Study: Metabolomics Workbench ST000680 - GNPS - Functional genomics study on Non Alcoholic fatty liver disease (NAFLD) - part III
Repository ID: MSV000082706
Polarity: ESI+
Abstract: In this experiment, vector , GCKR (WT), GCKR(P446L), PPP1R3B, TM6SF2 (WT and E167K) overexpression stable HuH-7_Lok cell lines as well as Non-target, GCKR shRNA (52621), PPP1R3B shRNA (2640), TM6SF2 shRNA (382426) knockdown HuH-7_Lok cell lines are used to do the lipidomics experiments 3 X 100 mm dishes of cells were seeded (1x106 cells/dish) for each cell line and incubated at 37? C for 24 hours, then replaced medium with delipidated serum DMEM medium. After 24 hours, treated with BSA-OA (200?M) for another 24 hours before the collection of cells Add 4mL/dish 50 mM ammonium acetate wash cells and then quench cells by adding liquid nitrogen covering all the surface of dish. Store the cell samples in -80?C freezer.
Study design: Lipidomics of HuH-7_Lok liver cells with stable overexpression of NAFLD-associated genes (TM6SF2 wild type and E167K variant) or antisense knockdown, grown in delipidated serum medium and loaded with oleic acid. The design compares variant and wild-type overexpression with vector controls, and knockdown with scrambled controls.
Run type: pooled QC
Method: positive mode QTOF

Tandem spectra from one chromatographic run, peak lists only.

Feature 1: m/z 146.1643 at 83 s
(55.0577, 0.030);(58.0671, 0.051);(70.0670, 0.017);(72.0826, 1.000);(75.0944, 0.038);(84.0832, 0.168);(104.9935, 0.062);(112.1131, 0.268);(129.1383, 0.223);(146.1650, 0.954)

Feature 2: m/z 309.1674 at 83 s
(95.0842, 0.144);(127.0890, 0.216);(133.0634, 1.000);(149.1311, 0.144);(151.0955, 0.308);(159.1228, 0.149);(182.1277, 0.159);(225.0828, 0.265);(231.1043, 0.448);(249.1073, 0.405);(256.2211, 0.283);(291.2392, 0.427);(291.2728, 0.201);(292.2411, 0.755)

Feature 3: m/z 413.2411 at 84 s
(59.0627, 1.000);(95.0876, 0.037);(133.0664, 0.257);(279.1281, 0.225);(295.2184, 0.066);(350.3075, 0.096);(394.8172, 0.051);(395.3446, 0.102);(396.2123, 0.051);(396.3528, 0.051)

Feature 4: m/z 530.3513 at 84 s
(59.0632, 0.235);(60.0723, 0.026);(88.1149, 0.354);(102.1286, 0.069);(103.0378, 0.035);(119.0879, 0.330);(132.1048, 0.020);(133.0886, 0.059);(175.1420, 0.034);(389.2723, 1.000);(415.2045, 0.173);(470.2770, 0.148);(513.2792, 0.928);(513.3159, 0.154)

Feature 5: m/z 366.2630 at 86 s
(88.0783, 0.022);(88.1131, 1.000);(89.0604, 0.036);(133.0834, 0.031);(195.1223, 0.107);(240.2655, 0.024);(274.2299, 0.023);(279.0911, 0.032);(303.2657, 0.047);(313.2516, 0.035);(331.2592, 0.152);(348.2872, 0.326);(349.2935, 0.227);(366.2588, 0.193)

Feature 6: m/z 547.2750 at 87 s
(59.0637, 0.065);(89.0610, 0.038);(119.0850, 0.141);(133.0839, 0.052);(184.0705, 0.085);(291.2296, 0.039);(336.2576, 0.040);(383.1176, 0.040);(383.1377, 0.047);(403.2228, 0.088);(404.2373, 0.073);(529.3621, 0.055);(530.3726, 0.530);(547.2758, 1.000)

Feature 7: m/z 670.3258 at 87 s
(337.0286, 0.020);(392.3124, 0.048);(485.1293, 0.012);(523.1558, 0.048);(523.1749, 0.021);(525.1665, 0.024);(541.1761, 0.033);(579.2292, 0.161);(581.2381, 0.047);(597.2433, 0.185);(635.2913, 0.342);(651.2214, 0.015);(653.2971, 1.000);(670.3238, 0.609)

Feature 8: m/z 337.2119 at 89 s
(58.8932, 0.017);(59.0633, 1.000);(84.0813, 0.013);(155.0649, 0.011);(210.1159, 0.013);(236.1587, 0.028);(237.1380, 0.011);(254.1510, 0.038);(279.0875, 0.011);(279.0994, 0.046);(320.2782, 0.012);(337.2107, 0.715)

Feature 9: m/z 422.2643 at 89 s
(130.0194, 0.015);(144.1039, 0.012);(149.0196, 0.024);(167.0336, 0.013);(212.1072, 0.019);(223.1374, 0.025);(239.1497, 0.088);(247.1271, 0.010);(292.1739, 0.011);(349.0945, 0.028);(376.3115, 0.019);(405.2477, 0.063);(405.3130, 0.116);(422.2634, 1.000)

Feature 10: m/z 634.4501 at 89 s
(88.1146, 0.019);(89.0617, 0.014);(133.0854, 0.024);(177.1143, 0.011);(247.2077, 0.033);(273.2249, 0.009);(291.2314, 0.037);(335.2622, 0.014);(403.2323, 0.011);(493.3522, 0.020);(493.3853, 0.013);(537.4523, 0.010);(617.4276, 0.127);(634.4502, 1.000)

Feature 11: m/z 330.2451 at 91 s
(91.0545, 0.241);(149.0239, 0.335);(205.0873, 0.123);(226.2537, 0.116);(241.1968, 0.015);(245.2195, 0.017);(284.2375, 0.072);(295.1814, 0.021);(295.2253, 0.016);(295.2555, 0.024);(313.1426, 0.320);(313.2219, 0.068);(313.3090, 0.026);(330.2452, 1.000)

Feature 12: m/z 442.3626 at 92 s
(59.0633, 0.177);(88.1123, 0.038);(133.0602, 0.018);(159.1100, 0.013);(277.1408, 0.013);(291.1555, 0.013);(312.9963, 0.018);(341.1816, 0.014);(369.0586, 0.030);(397.2076, 0.023);(407.2508, 0.063);(425.1200, 0.070);(425.2940, 0.013);(442.3638, 1.000)

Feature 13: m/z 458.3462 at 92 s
(71.0880, 0.013);(89.0611, 0.025);(121.0636, 0.064);(133.0852, 0.056);(165.0907, 0.070);(177.1097, 0.023);(209.1206, 0.033);(247.2051, 0.042);(291.2285, 0.059);(315.1798, 0.453);(423.3104, 0.010);(441.2303, 0.010);(441.3174, 0.893);(458.3438, 1.000)

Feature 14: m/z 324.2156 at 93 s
(88.1146, 0.043);(109.1010, 0.064);(123.0800, 0.045);(131.0726, 0.047);(149.0235, 0.737);(205.0865, 0.258);(261.2383, 0.049);(279.0981, 0.068);(279.1634, 0.501);(289.2346, 0.104);(307.2256, 0.054);(307.2576, 0.292);(307.2766, 0.178);(324.2200, 1.000)

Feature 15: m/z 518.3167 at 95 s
(86.0937, 0.021);(104.1053, 0.068);(146.9820, 0.035);(159.0667, 0.114);(313.2751, 0.150);(381.2757, 0.024);(381.3030, 0.173);(381.3350, 0.016);(415.2041, 0.017);(441.3177, 0.098);(459.2469, 1.000);(483.3587, 0.073);(501.2781, 0.019);(501.3499, 0.014)

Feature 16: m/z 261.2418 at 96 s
(89.0607, 0.244);(98.9775, 0.963);(99.9813, 0.565);(107.0711, 0.123);(139.9994, 0.494);(140.0125, 0.141);(141.0013, 0.283);(158.9972, 0.476);(159.0360, 0.526);(159.9908, 0.603);(160.0119, 0.251);(184.1033, 0.216);(201.0786, 0.253);(261.2392, 1.000)

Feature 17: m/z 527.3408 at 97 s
(81.0422, 0.013);(90.0610, 0.006);(122.0709, 0.227);(126.0323, 0.012);(230.2204, 0.014);(386.2671, 0.012);(406.2759, 0.241);(467.2930, 0.007);(509.4180, 0.014);(510.3821, 0.007);(510.4025, 0.021);(510.4258, 0.028);(527.3372, 1.000)

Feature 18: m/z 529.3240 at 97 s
(59.0633, 0.133);(88.1134, 0.020);(122.0724, 0.064);(123.0782, 0.046);(387.2913, 0.016);(388.2859, 0.041);(408.2768, 0.008);(470.2970, 0.082);(529.3232, 1.000)

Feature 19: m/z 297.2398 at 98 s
(121.0276, 0.026);(122.0332, 0.035);(149.0234, 1.000);(150.0265, 0.861);(155.0793, 0.018);(196.1427, 0.022);(205.0842, 0.135);(206.0890, 0.250);(279.1511, 0.031);(279.2318, 0.047);(279.2629, 0.029);(280.1614, 0.438);(280.2611, 0.021);(297.2442, 0.163)

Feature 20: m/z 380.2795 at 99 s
(88.1151, 0.037);(89.0593, 0.037);(102.1285, 1.000);(149.0250, 0.072);(195.1225, 0.231);(250.0879, 0.044);(251.0443, 0.151);(256.9639, 0.038);(279.1528, 0.043);(291.2553, 0.051);(320.1877, 0.049);(363.1649, 0.060);(363.3075, 0.344);(380.2801, 0.372)

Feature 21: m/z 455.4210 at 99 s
(59.0662, 0.286);(88.1123, 1.000);(119.0827, 0.051);(177.1353, 0.146);(313.2701, 0.055);(314.2787, 0.863);(350.3073, 0.381);(373.2090, 0.060);(395.1011, 0.093);(414.2805, 0.191);(437.2818, 0.459);(437.3148, 0.262);(438.3122, 0.098);(438.4372, 0.098)

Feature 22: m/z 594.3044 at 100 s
(104.1041, 0.071);(119.0908, 0.076);(133.0805, 0.053);(184.0726, 0.579);(321.1949, 0.062);(431.1751, 0.096);(475.2199, 0.050);(478.2709, 0.101);(490.2191, 0.051);(534.2776, 0.280);(534.3178, 0.107);(553.1567, 0.109);(585.4236, 0.084);(594.3053, 1.000)

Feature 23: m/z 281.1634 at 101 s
(57.0735, 0.014);(121.0299, 0.045);(122.0317, 0.033);(123.0316, 0.028);(135.0820, 0.017);(149.0227, 0.512);(150.0265, 0.744);(151.0283, 1.000);(197.1036, 0.023);(205.0878, 0.021);(206.0852, 0.070);(207.0888, 0.123);(239.1476, 0.020);(281.1626, 0.277)

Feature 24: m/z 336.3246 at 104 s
(81.0699, 0.026);(89.0611, 0.116);(95.0871, 0.036);(97.1025, 0.022);(123.1194, 0.024);(133.0840, 0.029);(151.0956, 0.569);(254.2485, 0.031);(277.2010, 0.025);(283.2491, 0.024);(295.1782, 0.037);(301.2874, 0.120);(319.2910, 0.597);(336.3235, 1.000)

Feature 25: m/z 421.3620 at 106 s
(59.0632, 0.122);(103.1334, 0.022);(143.1149, 0.013);(143.1542, 0.059);(256.9928, 0.053);(301.0380, 0.038);(338.9644, 0.020);(361.1679, 0.042);(362.1610, 0.021);(379.2242, 0.011);(386.3500, 0.022);(403.3392, 0.044);(404.3206, 0.044);(421.3622, 1.000)

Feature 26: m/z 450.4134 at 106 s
(59.0663, 0.055);(88.1126, 0.531);(147.0847, 0.037);(283.1645, 0.038);(307.1086, 0.030);(369.3179, 0.063);(397.3120, 0.058);(409.1661, 0.038);(415.3093, 0.034);(432.3181, 0.029);(433.1556, 0.154);(433.2175, 0.104);(433.2516, 0.201);(450.4110, 1.000)

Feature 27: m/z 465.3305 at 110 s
(59.0623, 0.317);(119.0853, 0.069);(167.0601, 0.037);(197.0726, 0.072);(220.1229, 0.308);(223.1452, 0.091);(225.0733, 0.086);(235.1484, 1.000);(236.1501, 0.051);(237.1588, 0.308);(281.1075, 0.053);(313.1372, 0.047);(331.1462, 0.523);(465.3296, 0.948)

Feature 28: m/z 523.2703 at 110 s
(59.0627, 0.177);(86.0997, 0.014);(104.1064, 0.063);(105.1129, 0.014);(124.9985, 0.024);(184.0727, 0.292);(185.0750, 0.097);(258.1057, 0.014);(340.2869, 0.024);(463.3129, 0.017);(465.2136, 0.017);(505.3435, 0.172);(521.6996, 0.015);(523.2712, 1.000)

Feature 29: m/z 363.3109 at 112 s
(89.0599, 0.089);(121.0977, 0.042);(133.0818, 0.152);(149.0195, 0.035);(153.0620, 0.058);(177.1028, 0.069);(195.1212, 0.387);(198.9801, 0.053);(251.0443, 1.000);(281.1783, 0.355);(303.0423, 0.033);(303.2328, 0.049);(322.2034, 0.068);(328.2460, 0.086)

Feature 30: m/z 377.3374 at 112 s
(59.0628, 0.614);(59.0847, 0.052);(98.9746, 0.042);(133.1000, 0.039);(145.0975, 0.041);(217.0540, 0.135);(256.9617, 1.000);(257.9711, 0.095);(261.0410, 0.235);(316.9641, 0.045);(316.9791, 0.045);(317.0281, 0.075);(342.2024, 0.031)

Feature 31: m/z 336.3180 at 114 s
(67.0568, 0.025);(69.0719, 0.024);(81.0731, 0.025);(89.0608, 0.220);(95.0864, 0.045);(109.1019, 0.025);(121.1034, 0.026);(133.0860, 0.071);(151.0966, 0.942);(169.1581, 0.027);(207.2129, 0.027);(301.2862, 0.159);(318.3195, 0.026);(319.2875, 1.000)

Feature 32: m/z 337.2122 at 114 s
(59.0636, 1.000);(89.0608, 0.075);(90.0677, 0.018);(95.0871, 0.026);(133.0863, 0.036);(134.0901, 0.026);(151.0960, 0.341);(152.0998, 0.172);(255.2491, 0.024);(279.0958, 0.028);(302.2938, 0.095);(319.3017, 0.024);(320.2951, 0.501);(337.2125, 0.631)

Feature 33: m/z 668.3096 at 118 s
(390.2917, 0.019);(445.1058, 0.021);(577.2085, 0.161);(595.2168, 0.078);(595.2469, 0.070);(595.2874, 0.021);(608.2728, 0.069);(608.3243, 0.086);(608.3482, 0.031);(609.3024, 0.017);(633.2484, 0.018);(633.2670, 0.065);(633.2911, 0.045);(651.2874, 1.000)

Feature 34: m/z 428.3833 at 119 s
(59.0635, 0.226);(88.1109, 0.045);(102.1287, 0.050);(271.1564, 0.093);(285.1589, 0.048);(294.1929, 0.036);(309.2723, 0.303);(309.2928, 0.050);(319.3031, 0.038);(348.2751, 0.079);(410.3439, 0.057);(410.3703, 0.043);(411.1670, 0.086);(428.3794, 1.000)

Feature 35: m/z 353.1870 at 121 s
(81.0721, 0.028);(83.0512, 0.054);(95.0861, 0.039);(109.0999, 0.037);(123.1195, 0.021);(137.1326, 0.021);(147.1175, 0.025);(149.1311, 0.021);(159.0182, 0.028);(301.2863, 0.054);(319.2975, 0.168);(335.2948, 0.030);(336.3130, 1.000);(353.1864, 0.839)

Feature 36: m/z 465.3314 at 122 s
(59.0635, 0.254);(161.0907, 0.074);(162.0908, 0.104);(231.0722, 0.071);(281.0540, 0.091);(283.0605, 0.124);(283.1713, 0.198);(301.1423, 0.101);(331.1495, 0.113);(373.1037, 0.135);(392.1709, 0.084);(448.2319, 0.276);(448.2555, 0.148);(465.3349, 1.000)

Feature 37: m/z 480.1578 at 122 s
(149.0433, 0.108);(207.0311, 0.398);(223.0640, 0.704);(266.9969, 0.089);(281.0515, 1.000);(297.0793, 0.552);(339.2860, 0.088);(341.0263, 0.106);(355.0704, 0.360);(371.1027, 0.527);(445.1239, 0.206);(462.2935, 0.079);(463.1320, 0.508);(480.1557, 0.201)

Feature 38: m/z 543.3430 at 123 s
(59.0619, 0.136);(325.2168, 0.082);(379.9360, 0.059);(483.1466, 0.017);(483.2002, 0.133);(543.3408, 1.000)

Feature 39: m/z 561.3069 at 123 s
(59.0643, 0.077);(393.0889, 0.085);(517.1691, 0.025);(517.2019, 0.034);(561.3096, 1.000)

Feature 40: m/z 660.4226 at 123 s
(87.0576, 0.030);(129.1018, 0.062);(129.1446, 0.011);(130.0951, 0.015);(130.1591, 0.014);(133.0856, 0.017);(177.1128, 0.009);(184.0723, 0.148);(369.1996, 0.010);(460.2704, 0.016);(469.3540, 0.011);(625.4390, 0.012);(643.4940, 0.019);(660.4192, 1.000)

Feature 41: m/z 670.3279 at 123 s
(139.1227, 0.018);(367.1692, 0.013);(369.1813, 0.041);(393.0813, 0.025);(449.1411, 0.032);(449.1583, 0.019);(597.2316, 0.116);(653.1926, 0.023);(653.2972, 1.000);(670.3248, 0.242)

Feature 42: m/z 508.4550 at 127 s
(88.1137, 0.320);(149.0297, 0.058);(321.0190, 0.065);(322.0341, 0.138);(323.0300, 0.111);(377.0840, 0.150);(378.0876, 0.350);(379.0989, 0.541);(434.1584, 0.136);(435.1600, 0.557);(490.2166, 0.040);(491.2169, 0.905);(491.2516, 0.086);(508.4550, 1.000)

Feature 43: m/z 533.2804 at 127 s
(119.0855, 0.159);(120.0895, 0.102);(121.0931, 0.016);(133.0635, 0.035);(134.0681, 0.021);(235.1466, 0.017);(237.1615, 0.025);(264.1281, 0.017);(309.1333, 0.025);(398.2123, 0.013);(399.2065, 0.036);(412.1760, 0.018);(413.1873, 0.037);(533.2792, 1.000)

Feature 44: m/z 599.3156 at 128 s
(69.0464, 0.097);(119.0865, 0.106);(219.1751, 0.087);(307.1237, 0.036);(397.1846, 0.045);(411.1726, 0.042);(470.2218, 0.085);(470.2433, 0.052);(526.2762, 0.051);(531.2685, 0.708);(581.4927, 0.133);(582.2331, 0.104);(582.2607, 0.067);(599.3135, 1.000)

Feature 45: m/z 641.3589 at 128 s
(59.0627, 0.012);(111.0924, 0.428);(119.0838, 0.016);(354.3332, 0.040);(363.2785, 0.007);(531.2637, 0.037);(565.4567, 0.017);(565.5076, 0.051);(581.1761, 0.026);(624.4479, 0.009);(641.3593, 1.000)

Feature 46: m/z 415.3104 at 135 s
(119.0860, 0.072);(254.2907, 0.011);(295.1953, 1.000);(296.1959, 0.025);(312.2744, 0.052);(312.2942, 0.027);(313.2039, 0.014);(355.2184, 0.249);(379.2954, 0.011);(397.2962, 0.018);(398.2693, 0.029)

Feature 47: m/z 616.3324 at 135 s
(86.0729, 0.777);(213.1177, 0.167);(453.3527, 0.366);(469.3361, 0.157);(556.1722, 0.244);(556.4476, 0.171);(557.1679, 0.108);(557.3678, 0.108);(574.4076, 0.192);(575.3477, 0.110);(575.4199, 1.000);(581.3924, 0.166);(599.3889, 0.169);(599.4179, 0.122)

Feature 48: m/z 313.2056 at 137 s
(59.0624, 0.020);(91.0559, 0.493);(149.0236, 0.669);(205.0784, 0.054);(205.0883, 0.125);(239.0707, 0.033);(253.2059, 0.024);(263.2370, 0.020);(295.1936, 1.000);(296.1488, 0.032);(296.1919, 0.022);(296.2050, 0.017);(296.2290, 0.017);(313.2059, 0.146)

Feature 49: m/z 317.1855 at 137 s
(59.0631, 0.022);(145.1021, 0.021);(196.9707, 0.033);(256.9656, 0.112);(257.0995, 0.019);(257.2536, 0.059);(282.2666, 0.020);(298.9560, 0.020);(299.1598, 0.030);(299.2550, 0.060);(299.3044, 0.050);(299.3221, 0.050);(300.2948, 0.040);(317.1867, 1.000)

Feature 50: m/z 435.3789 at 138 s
(59.0648, 0.209);(103.0844, 0.040);(157.0871, 0.038);(159.1183, 0.023);(261.0387, 0.039);(295.1913, 0.031);(295.2181, 0.031);(352.2044, 0.023);(353.1529, 0.040);(353.2663, 0.091);(357.1992, 0.023);(377.1986, 0.316);(400.3297, 0.085);(435.3787, 1.000)

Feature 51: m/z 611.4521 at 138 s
(59.0634, 0.024);(282.0533, 0.027);(295.1921, 0.791);(307.1501, 0.015);(333.1609, 0.047);(354.2271, 0.041);(355.0803, 0.033);(355.2147, 0.080);(524.3666, 0.015);(551.4357, 1.000);(553.2551, 0.036);(569.4286, 0.021);(576.4835, 0.016);(611.4464, 0.203)

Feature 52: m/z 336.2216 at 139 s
(149.0205, 0.039);(150.0284, 0.013);(210.1150, 0.011);(223.1006, 0.012);(252.1277, 0.013);(295.1942, 1.000);(313.1959, 0.037);(313.2195, 0.023);(319.2838, 0.017);(336.2249, 0.108)

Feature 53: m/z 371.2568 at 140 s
(59.0647, 0.121);(101.0615, 0.013);(106.0886, 0.017);(111.0461, 0.011);(115.0873, 0.014);(129.0539, 0.023);(171.1077, 0.013);(288.1359, 0.006);(336.3047, 0.018);(354.2986, 0.006);(371.2531, 1.000)

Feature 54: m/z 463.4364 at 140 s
(184.0875, 0.011);(281.0489, 0.014);(301.1353, 0.030);(320.2970, 0.143);(342.0154, 0.026);(345.1923, 0.010);(345.2150, 0.011);(403.1607, 0.023);(405.3138, 0.010);(422.1492, 0.014);(446.1324, 0.015);(446.3983, 0.011);(446.4172, 0.050);(463.4346, 1.000)

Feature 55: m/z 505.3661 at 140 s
(59.0623, 0.064);(59.0857, 0.016);(88.1103, 0.006);(470.3359, 0.030);(470.3556, 0.131);(488.3505, 0.045);(488.3848, 0.045);(505.3716, 1.000)

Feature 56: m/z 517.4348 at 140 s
(59.0602, 0.199);(59.0680, 0.085);(100.0820, 0.044);(122.0714, 0.097);(237.1705, 0.102);(239.0992, 0.068);(239.1363, 0.239);(405.1263, 0.044);(457.1623, 0.822);(457.2264, 0.141);(457.3471, 0.047);(461.1882, 0.545);(517.4377, 1.000)

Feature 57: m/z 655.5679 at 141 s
(59.0631, 0.034);(125.1100, 0.015);(301.1404, 0.066);(301.2147, 0.017);(376.3132, 0.017);(377.1988, 0.017);(377.2642, 0.017);(377.3040, 0.027);(526.2507, 0.018);(535.4433, 0.021);(579.5114, 0.219);(597.5230, 0.064);(638.3043, 0.019);(655.5698, 1.000)

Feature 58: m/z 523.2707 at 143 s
(59.0625, 0.101);(184.0720, 0.009);(220.1218, 0.015);(235.1504, 0.022);(237.1591, 0.005);(295.1979, 0.006);(322.3105, 0.022);(327.2048, 0.035);(331.1533, 0.018);(463.2932, 0.025);(505.3491, 0.011);(523.2754, 1.000)

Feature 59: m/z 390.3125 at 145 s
(125.1004, 0.164);(149.0242, 0.625);(150.0264, 0.359);(263.2294, 0.158);(301.2908, 0.254);(319.2953, 0.784);(336.3318, 1.000);(349.0640, 0.387);(349.2090, 0.342);(355.2831, 0.414);(372.2915, 0.141);(372.3106, 0.141);(373.1908, 0.141);(373.2401, 0.283)

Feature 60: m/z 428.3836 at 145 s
(59.0626, 0.146);(88.1147, 0.102);(102.1287, 0.031);(105.0317, 0.032);(123.1224, 0.035);(311.2910, 0.046);(383.3219, 0.081);(387.2451, 0.082);(387.2787, 0.061);(410.2941, 0.084);(411.1573, 0.063);(411.1780, 0.063);(411.2235, 0.147);(428.3832, 1.000)
